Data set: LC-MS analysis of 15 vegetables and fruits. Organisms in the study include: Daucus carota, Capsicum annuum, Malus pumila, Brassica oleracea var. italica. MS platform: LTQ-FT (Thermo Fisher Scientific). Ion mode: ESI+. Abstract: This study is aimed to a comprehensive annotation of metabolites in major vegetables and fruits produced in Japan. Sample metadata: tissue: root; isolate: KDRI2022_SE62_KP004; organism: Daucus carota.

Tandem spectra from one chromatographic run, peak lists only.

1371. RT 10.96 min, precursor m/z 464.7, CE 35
(380.7, 100)

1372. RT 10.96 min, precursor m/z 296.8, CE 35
(212.8, 100)

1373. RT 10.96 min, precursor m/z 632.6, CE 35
(380.8, 7),(464.6, 32),(548.5, 100)

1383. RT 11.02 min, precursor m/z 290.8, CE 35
(122.8, 2),(206.7, 100)

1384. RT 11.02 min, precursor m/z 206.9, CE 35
(122.7, 100)

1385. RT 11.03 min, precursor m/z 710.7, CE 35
(458.4, 19),(539.8, 7),(540.7, 4),(542.4, 87),(604.4, 4),(623.7, 13),(625.7, 100),(626.7, 37),(663.5, 10),(664.2, 4)

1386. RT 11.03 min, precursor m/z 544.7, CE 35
(290.8, 6),(292.8, 9),(374.5, 2),(376.7, 4),(458.5, 19),(460.4, 100)

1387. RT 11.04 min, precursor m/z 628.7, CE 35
(292.9, 2),(458.2, 3),(460.5, 11),(475.9, 1),(542.5, 20),(543.6, 16),(544.5, 100),(545.1, 3),(568.5, 1),(581.8, 2)

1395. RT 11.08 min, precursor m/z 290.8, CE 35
(122.9, 2),(206.8, 100)

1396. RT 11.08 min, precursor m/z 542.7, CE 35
(206.8, 1),(290.7, 11),(374.6, 6),(458.5, 100),(482.7, 2)

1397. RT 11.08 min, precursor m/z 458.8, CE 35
(206.8, 11),(290.7, 100),(348.1, 1),(374.6, 30),(398.8, 4)

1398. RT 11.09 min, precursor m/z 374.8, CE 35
(206.9, 1),(212.8, 3),(254.9, 2),(290.8, 100),(314.9, 17),(357.0, 9)

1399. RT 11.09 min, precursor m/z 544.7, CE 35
(290.7, 7),(292.3, 3),(292.9, 8),(374.5, 3),(376.5, 7),(458.5, 21),(459.9, 19),(460.6, 100),(484.7, 3)

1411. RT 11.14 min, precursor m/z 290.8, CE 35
(122.8, 2),(206.7, 100)

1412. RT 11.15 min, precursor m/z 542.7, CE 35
(206.9, 1),(290.8, 11),(374.6, 6),(458.5, 100),(482.8, 2)

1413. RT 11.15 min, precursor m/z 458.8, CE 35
(206.8, 14),(290.8, 100),(374.1, 4),(374.8, 26),(398.7, 3)

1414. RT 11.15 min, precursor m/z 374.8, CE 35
(206.9, 2),(212.9, 1),(290.7, 100),(314.9, 3)

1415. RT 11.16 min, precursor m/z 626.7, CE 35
(290.8, 2),(374.7, 1),(458.0, 2),(458.6, 15),(460.7, 1),(520.6, 4),(542.4, 100)

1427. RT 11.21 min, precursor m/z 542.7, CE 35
(290.7, 13),(374.7, 6),(458.5, 100)

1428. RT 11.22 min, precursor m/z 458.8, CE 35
(206.8, 11),(290.8, 100),(374.0, 3),(374.6, 26),(398.8, 3)

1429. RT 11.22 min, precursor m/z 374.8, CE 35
(212.8, 4),(254.8, 2),(266.9, 2),(284.8, 1),(286.9, 1),(290.7, 100),(314.9, 6),(356.9, 2)

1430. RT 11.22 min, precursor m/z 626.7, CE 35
(232.0, 9),(320.0, 3),(430.8, 9),(457.1, 9),(458.4, 14),(539.9, 6),(542.0, 60),(542.7, 100),(580.6, 9),(626.6, 4)

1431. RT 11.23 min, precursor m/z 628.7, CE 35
(250.7, 2),(321.7, 3),(432.7, 2),(460.6, 8),(544.7, 100),(582.6, 25),(604.7, 2),(605.4, 8),(619.9, 6),(628.6, 5)

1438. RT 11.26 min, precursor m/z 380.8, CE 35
(212.8, 15),(296.8, 100),(334.7, 39),(362.1, 3)

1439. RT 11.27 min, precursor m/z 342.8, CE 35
(212.8, 2),(252.0, 5),(258.8, 9),(296.0, 9),(296.9, 5),(324.1, 100)

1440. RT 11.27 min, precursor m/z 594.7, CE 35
(415.0, 19),(508.7, 14),(510.6, 100),(548.8, 3),(551.7, 2),(552.6, 12),(571.7, 6),(576.1, 2),(577.3, 1)

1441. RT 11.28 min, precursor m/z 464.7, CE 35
(250.8, 2),(252.8, 2),(380.7, 18),(418.7, 100)

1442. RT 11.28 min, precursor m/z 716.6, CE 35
(560.6, 6),(632.4, 57),(670.4, 63),(673.7, 7),(674.6, 20),(693.3, 11),(697.7, 49),(698.6, 100),(707.5, 18),(708.5, 7)

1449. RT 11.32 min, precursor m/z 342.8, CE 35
(122.0, 1),(212.8, 1),(258.7, 18),(283.1, 6),(314.4, 4),(324.2, 100)

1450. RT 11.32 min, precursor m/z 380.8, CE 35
(212.9, 17),(296.8, 100),(334.8, 42),(362.1, 5)

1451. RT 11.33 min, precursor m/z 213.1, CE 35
(195.0, 19),(195.9, 100)

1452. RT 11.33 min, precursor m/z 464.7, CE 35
(251.0, 10),(252.1, 6),(253.0, 8),(380.7, 16),(418.7, 100)

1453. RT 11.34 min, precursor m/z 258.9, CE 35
(84.8, 2),(171.1, 2),(185.0, 1),(188.1, 4),(212.8, 100),(241.1, 3),(242.0, 24)

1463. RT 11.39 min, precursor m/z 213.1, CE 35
(195.1, 21),(196.0, 100)

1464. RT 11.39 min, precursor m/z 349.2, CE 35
(175.0, 100),(196.0, 2),(213.0, 25),(251.0, 18),(330.8, 2)

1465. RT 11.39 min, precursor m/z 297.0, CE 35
(212.8, 100)

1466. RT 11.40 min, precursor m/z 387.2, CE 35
(196.0, 7),(212.9, 100),(250.9, 3),(368.8, 10)

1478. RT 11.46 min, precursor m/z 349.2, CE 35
(175.0, 100),(196.0, 1),(213.0, 20),(216.9, 1),(251.0, 16),(330.9, 3)

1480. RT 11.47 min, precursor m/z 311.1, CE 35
(175.0, 4),(212.9, 100),(292.8, 27)

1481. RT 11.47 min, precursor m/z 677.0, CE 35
(544.8, 100),(556.4, 8),(558.6, 32),(559.2, 12),(576.4, 12),(578.8, 20),(610.3, 23),(658.7, 47),(659.3, 17),(676.7, 21)

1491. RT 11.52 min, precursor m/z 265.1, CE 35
(121.9, 34),(132.9, 100),(144.0, 18),(155.9, 1)

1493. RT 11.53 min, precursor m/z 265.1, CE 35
(84.9, 14),(86.8, 11),(98.8, 11),(103.9, 100),(122.0, 17),(123.0, 14),(126.9, 10),(132.9, 14),(134.1, 13),(143.9, 11)

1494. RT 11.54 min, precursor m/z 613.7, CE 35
(307.5, 16),(337.0, 12),(353.2, 22),(367.9, 11),(398.3, 18),(472.3, 20),(476.4, 15),(481.0, 43),(482.0, 10),(514.9, 100)

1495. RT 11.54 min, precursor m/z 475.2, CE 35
(269.1, 32),(281.8, 42),(288.9, 35),(343.3, 17),(348.4, 37),(359.1, 37),(376.9, 16),(457.0, 26),(457.9, 100),(458.8, 53)

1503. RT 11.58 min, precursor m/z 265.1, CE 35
(86.9, 1),(121.9, 11),(132.9, 100),(144.0, 6)

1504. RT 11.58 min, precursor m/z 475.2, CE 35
(165.1, 29),(233.3, 33),(256.9, 14),(282.9, 16),(346.1, 23),(359.9, 10),(417.0, 27),(429.1, 26),(433.0, 21),(458.4, 100)

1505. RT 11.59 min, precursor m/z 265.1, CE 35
(84.9, 22),(86.8, 30),(98.9, 17),(104.0, 100),(108.9, 13),(122.0, 11),(126.9, 22),(133.0, 19),(133.9, 22),(145.0, 11)

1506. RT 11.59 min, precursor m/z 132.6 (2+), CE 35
(86.8, 100),(87.9, 2),(114.7, 2),(115.9, 4)

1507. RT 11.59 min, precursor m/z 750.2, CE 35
(399.1, 15),(461.2, 11),(520.0, 48),(552.0, 12),(554.3, 36),(603.4, 17),(617.4, 93),(618.1, 100),(651.8, 90),(705.5, 57)

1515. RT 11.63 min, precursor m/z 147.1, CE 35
(101.0, 2),(129.9, 100)

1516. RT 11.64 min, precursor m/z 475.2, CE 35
(214.9, 16),(295.0, 35),(336.9, 46),(342.2, 40),(343.1, 65),(383.8, 9),(411.2, 10),(432.0, 10),(457.0, 100),(458.7, 24)

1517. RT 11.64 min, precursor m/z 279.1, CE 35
(131.9, 18),(141.9, 6),(147.0, 15),(150.0, 30),(204.9, 8),(215.0, 12),(233.0, 8),(237.2, 6),(259.2, 6),(261.0, 100)

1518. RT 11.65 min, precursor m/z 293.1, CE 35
(129.9, 6),(147.0, 100),(262.9, 4),(275.1, 4)

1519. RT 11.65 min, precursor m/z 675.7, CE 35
(217.2, 47),(271.1, 17),(351.2, 100),(495.9, 25),(528.5, 60),(529.3, 22),(543.0, 97),(576.9, 66),(632.7, 24),(657.2, 70)

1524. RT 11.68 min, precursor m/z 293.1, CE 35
(129.9, 5),(146.9, 100),(263.0, 2)

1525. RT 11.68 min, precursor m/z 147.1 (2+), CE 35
(100.9, 2),(129.8, 100)

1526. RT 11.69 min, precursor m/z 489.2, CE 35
(184.0, 79),(299.3, 70),(308.9, 47),(333.5, 48),(342.1, 83),(353.0, 86),(360.6, 51),(374.4, 53),(429.2, 83),(471.2, 100)

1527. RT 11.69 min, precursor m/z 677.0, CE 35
(335.6, 16),(421.1, 16),(530.2, 35),(530.9, 32),(556.4, 34),(579.0, 100),(616.8, 18),(627.2, 46),(658.4, 36),(659.4, 40)

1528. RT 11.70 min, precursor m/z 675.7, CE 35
(316.1, 44),(336.8, 100),(421.3, 48),(486.3, 41),(513.1, 100),(560.2, 41),(577.2, 61),(642.4, 37),(656.8, 77),(657.7, 84)

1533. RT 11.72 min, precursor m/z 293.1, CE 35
(129.9, 6),(146.9, 100)

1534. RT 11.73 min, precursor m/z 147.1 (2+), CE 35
(100.9, 2),(129.8, 100)

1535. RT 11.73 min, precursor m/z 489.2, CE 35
(147.0, 100),(184.1, 6),(241.1, 2),(308.0, 15),(342.4, 3),(357.0, 4),(391.3, 7),(410.8, 13)

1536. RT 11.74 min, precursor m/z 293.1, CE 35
(129.9, 3),(130.9, 5),(146.9, 96),(147.9, 100),(170.9, 1),(223.5, 1),(232.8, 1),(248.1, 1),(249.1, 3),(276.2, 4)

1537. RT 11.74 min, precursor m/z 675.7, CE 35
(271.2, 18),(351.1, 40),(454.8, 14),(492.0, 43),(531.0, 22),(541.7, 12),(568.8, 33),(576.9, 100),(595.4, 11),(657.3, 25)

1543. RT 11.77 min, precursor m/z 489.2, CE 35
(147.0, 100),(184.0, 5),(185.0, 4),(279.7, 1),(335.3, 2),(391.3, 1),(470.9, 3)

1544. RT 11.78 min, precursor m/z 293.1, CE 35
(95.3, 2),(130.0, 10),(131.0, 4),(146.9, 93),(148.0, 100),(184.0, 1),(235.0, 3),(247.9, 3),(275.3, 2),(276.4, 6)

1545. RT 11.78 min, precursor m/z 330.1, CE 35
(184.0, 100),(208.9, 1),(259.1, 1),(312.0, 29),(313.0, 5)

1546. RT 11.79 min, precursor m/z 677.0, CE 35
(352.4, 50),(489.9, 28),(541.0, 100),(578.7, 67),(644.6, 78),(658.2, 23)

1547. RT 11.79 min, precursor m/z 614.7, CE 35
(355.4, 11),(367.1, 100),(469.1, 63),(516.2, 58),(517.3, 57),(525.5, 18),(597.0, 15)

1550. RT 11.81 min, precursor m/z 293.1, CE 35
(101.0, 1),(129.9, 7),(130.9, 2),(146.9, 100),(148.0, 60),(234.9, 3),(276.3, 1)

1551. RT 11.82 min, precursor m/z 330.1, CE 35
(157.0, 1),(175.0, 1),(184.0, 100),(200.9, 1),(259.0, 1),(286.0, 4),(312.0, 24),(312.9, 4)

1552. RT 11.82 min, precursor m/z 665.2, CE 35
(222.0, 16),(231.0, 17),(323.2, 49),(367.4, 26),(390.2, 18),(405.2, 38),(518.9, 30),(549.0, 73),(567.0, 100),(606.2, 26)

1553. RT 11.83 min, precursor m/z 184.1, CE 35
(59.9, 13),(70.9, 3),(85.8, 100),(124.9, 26),(166.0, 5)

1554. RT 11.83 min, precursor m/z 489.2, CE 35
(147.1, 100),(148.0, 34),(222.2, 3),(254.4, 10),(268.0, 4),(344.1, 56),(400.5, 5),(401.9, 3),(441.5, 5),(472.0, 4)

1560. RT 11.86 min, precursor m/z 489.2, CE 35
(146.9, 100),(147.9, 43),(206.7, 4),(344.0, 39),(392.0, 5),(400.0, 4),(401.5, 2),(440.6, 8),(472.0, 3),(473.5, 3)

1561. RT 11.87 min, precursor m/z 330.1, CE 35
(184.0, 100),(209.9, 2),(223.1, 2),(241.2, 3),(258.5, 2),(269.0, 3),(284.2, 2),(286.1, 2),(312.0, 41),(313.1, 3)

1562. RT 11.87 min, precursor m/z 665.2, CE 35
(323.0, 90),(405.1, 24),(419.0, 6),(423.5, 18),(500.9, 15),(519.4, 41),(549.1, 43),(567.1, 100),(606.7, 7),(620.3, 16)

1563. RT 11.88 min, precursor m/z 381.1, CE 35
(147.2, 62),(151.2, 71),(187.0, 75),(261.0, 52),(273.4, 51),(276.2, 100),(278.1, 78),(308.4, 49),(344.4, 56),(362.9, 75)

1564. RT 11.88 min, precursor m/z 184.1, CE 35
(59.9, 15),(70.9, 3),(85.9, 100),(124.9, 27),(166.0, 5)

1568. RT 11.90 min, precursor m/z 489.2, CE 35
(147.0, 56),(148.0, 100),(310.0, 2),(344.0, 12),(389.8, 2),(399.1, 1),(418.3, 1),(429.0, 1),(472.1, 2)

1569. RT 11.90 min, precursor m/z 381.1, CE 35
(234.2, 13),(260.9, 44),(273.1, 53),(275.8, 14),(291.1, 51),(308.3, 39),(320.9, 100),(326.2, 42),(335.2, 12)

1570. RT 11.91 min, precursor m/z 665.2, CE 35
(230.9, 16),(323.0, 100),(405.1, 12),(501.0, 29),(501.6, 7),(519.0, 74),(548.2, 8),(549.3, 31),(567.2, 86),(647.2, 8)

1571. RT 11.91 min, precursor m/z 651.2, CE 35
(309.1, 12),(325.1, 12),(405.1, 81),(553.0, 100),(591.7, 31),(633.0, 55)

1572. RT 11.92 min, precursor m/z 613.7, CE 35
(342.3, 14),(450.8, 34),(465.5, 22),(467.1, 48),(468.1, 12),(494.2, 25),(514.8, 100),(521.0, 13),(554.2, 41),(569.3, 11)

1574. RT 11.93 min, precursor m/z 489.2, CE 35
(146.9, 25),(147.9, 100),(344.1, 4),(391.8, 1)

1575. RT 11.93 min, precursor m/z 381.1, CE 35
(234.1, 18),(254.8, 18),(261.1, 77),(290.7, 19),(308.4, 13),(309.4, 5),(318.1, 17),(321.0, 100),(337.2, 5),(363.2, 18)

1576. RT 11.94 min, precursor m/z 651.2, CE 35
(204.0, 31),(321.1, 51),(324.8, 32),(367.4, 76),(405.4, 83),(471.1, 61),(505.1, 100),(518.9, 88),(535.2, 40),(633.0, 44)

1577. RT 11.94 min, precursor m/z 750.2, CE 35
(222.0, 81),(504.1, 36),(553.9, 100),(586.0, 54),(588.0, 43),(596.1, 90),(630.1, 48),(652.8, 30)

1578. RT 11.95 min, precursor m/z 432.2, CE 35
(126.8, 7),(144.9, 16),(162.8, 95),(270.7, 11),(288.9, 11),(307.0, 6),(324.3, 14),(324.9, 100),(342.7, 15),(414.0, 17)

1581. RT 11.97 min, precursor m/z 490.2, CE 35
(147.0, 7),(147.9, 100)

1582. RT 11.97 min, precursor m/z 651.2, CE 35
(297.6, 13),(309.0, 23),(338.7, 55),(369.9, 25),(404.9, 100),(455.4, 84),(501.1, 19),(504.2, 25),(553.1, 66),(633.0, 25)

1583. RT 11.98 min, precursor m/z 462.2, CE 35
(144.9, 8),(162.8, 49),(270.7, 7),(306.5, 14),(315.2, 12),(316.0, 8),(324.2, 13),(324.9, 100),(347.3, 8),(444.1, 21)

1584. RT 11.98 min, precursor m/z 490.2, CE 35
(147.1, 4),(147.9, 100)

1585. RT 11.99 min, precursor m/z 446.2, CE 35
(146.0, 2),(163.8, 3),(188.0, 7),(230.1, 4),(248.0, 15),(284.1, 100),(299.0, 4),(348.2, 12),(410.0, 4),(428.1, 5)

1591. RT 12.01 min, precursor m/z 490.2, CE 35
(147.9, 100)

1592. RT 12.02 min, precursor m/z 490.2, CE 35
(147.9, 100),(149.0, 33),(343.9, 1),(473.0, 3)

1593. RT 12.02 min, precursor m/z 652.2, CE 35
(271.0, 16),(288.9, 70),(306.6, 10),(324.3, 26),(324.9, 100),(342.8, 21),(472.0, 9),(486.6, 46),(505.0, 5),(634.1, 39)

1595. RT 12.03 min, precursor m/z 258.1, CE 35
(103.9, 100)

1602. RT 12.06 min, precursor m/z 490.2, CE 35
(147.9, 100)

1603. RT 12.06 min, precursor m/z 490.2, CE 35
(147.9, 100),(149.0, 17),(472.9, 2)
